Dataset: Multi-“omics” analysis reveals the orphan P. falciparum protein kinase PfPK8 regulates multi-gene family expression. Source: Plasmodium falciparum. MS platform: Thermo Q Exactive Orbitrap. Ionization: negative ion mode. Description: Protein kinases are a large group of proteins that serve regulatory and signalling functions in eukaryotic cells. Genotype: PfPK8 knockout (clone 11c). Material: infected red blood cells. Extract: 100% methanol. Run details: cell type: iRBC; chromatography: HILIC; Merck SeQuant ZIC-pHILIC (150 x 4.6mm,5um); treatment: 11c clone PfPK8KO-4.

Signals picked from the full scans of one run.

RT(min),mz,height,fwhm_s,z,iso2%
8.41,416.186,1.7e5,69,-,-
8.43,100.985,2.1e5,73,-,-
8.43,126.905,4.9e4,45,-,-
8.44,112.996,5.9e4,5,-,-
8.49,112.976,1.1e5,11,-,-
8.49,181.072,8.3e4,64,-,-
8.49,298.190,7.6e4,56,-,-
8.49,160.949,7.3e4,61,-,-
8.49,218.103,6.5e4,28,-,-
8.54,375.188,5.1e4,34,-,-
8.56,332.146,1.3e5,133,-,-
8.56,237.059,7.7e4,6,-,-
8.57,112.994,1.3e5,11,-,-
8.57,301.140,9.8e4,35,-,-
8.57,237.115,9.8e4,5,-,-
8.59,244.130,8.3e4,58,-,-
8.59,168.050,5.1e4,54,-,-
8.60,405.178,4.8e4,17,-,-
8.62,112.977,1.6e5,12,-,-
8.62,790.550,4.7e4,17,-,-
8.64,130.051,1.7e5,57,-,-
8.64,127.897,4.8e4,60,-,-
8.65,213.124,2.0e5,47,-,-
8.67,237.052,4.7e4,13,-,-
8.69,237.071,1.4e5,9,-,-
8.69,215.129,6.9e4,29,-,-
8.69,119.050,5.5e4,56,-,-
8.70,255.089,1.5e5,16,1,-
8.73,623.272,6.3e4,28,-,-
8.73,299.066,6.1e4,33,-,-
8.78,918.600,5.7e4,21,-,-
8.80,213.186,5.1e4,12,-,-
8.80,257.058,5.0e4,21,-,-
8.82,257.151,2.0e5,53,-,-
8.82,385.173,7.1e4,25,-,-
8.82,319.037,5.5e4,24,-,-
8.83,190.037,6.4e4,24,-,-
8.85,237.071,2.5e5,10,-,-
8.86,112.993,1.2e5,14,-,-
8.86,89.030,1.1e5,8,-,-
8.88,237.111,4.2e5,8,-,-
8.88,917.600,1.9e5,46,-,-
8.88,260.077,9.6e4,32,-,-
8.89,134.865,5.9e4,60,-,-
8.91,341.146,2.1e5,25,-,-
8.91,519.154,5.9e4,26,-,-
8.91,101.736,5.4e4,33,-,-
8.93,495.249,7.4e4,8,-,-
8.93,214.832,7.2e4,29,-,-
8.93,359.124,5.7e4,8,-,-
8.93,147.030,5.3e4,6,-,-
8.94,193.123,4.8e4,4,-,-
8.96,90.027,2.6e5,16,-,-
8.96,275.047,2.1e5,58,-,-
8.96,449.183,4.8e4,33,-,-
8.97,579.245,1.4e5,16,-,-
8.97,261.069,4.7e4,8,-,-
8.99,89.030,1.8e5,8,-,-
8.99,624.336,6.5e4,20,-,-
8.99,342.150,4.9e4,8,-,-
9.00,570.245,7.1e4,10,-,-
9.00,751.245,5.0e4,11,-,-
9.00,93.973,4.9e4,11,-,-
9.02,499.170,1.1e5,55,-,-
9.02,132.868,5.2e4,5,-,-
9.04,607.349,7.4e4,28,-,-
9.04,757.252,5.4e4,14,-,-
9.04,149.082,5.1e4,9,-,-
9.06,89.033,6.6e4,7,-,-
9.07,498.175,2.2e5,94,-,-
9.09,237.045,1.5e5,13,-,-
9.09,142.051,5.6e4,9,-,-
9.10,616.392,6.2e4,11,-,-
9.12,851.488,2.2e5,18,1,-
9.12,89.030,2.0e5,16,-,-
9.12,112.994,1.5e5,8,-,-
9.12,220.124,1.2e5,11,-,-
9.12,134.047,6.3e4,7,-,-
9.13,516.331,9.4e4,11,-,-
9.13,219.175,8.9e4,8,-,-
9.13,463.259,7.6e4,8,-,-
9.13,480.182,6.9e4,8,-,-
9.13,698.300,5.6e4,10,-,-
9.13,160.062,5.5e4,28,-,-
9.15,675.389,4.1e5,12,1,-
9.15,267.066,1.4e5,36,-,-
9.15,934.399,7.7e4,11,-,-
9.18,237.131,3.1e5,11,-,-
9.18,89.018,2.4e5,17,-,-
9.18,696.299,1.9e5,13,1,-
9.18,220.078,1.1e5,11,-,-
9.20,173.093,1.7e5,86,-,-
9.20,91.028,9.6e4,26,-,-
9.20,547.317,9.0e4,4,-,-
9.23,237.038,1.0e5,9,-,-
9.23,238.127,6.5e4,18,-,-
9.23,98.967,6.5e4,6,-,-
9.25,514.148,7.0e4,5,-,-
9.26,499.252,7.8e4,9,-,-
9.26,93.973,7.3e4,5,-,-
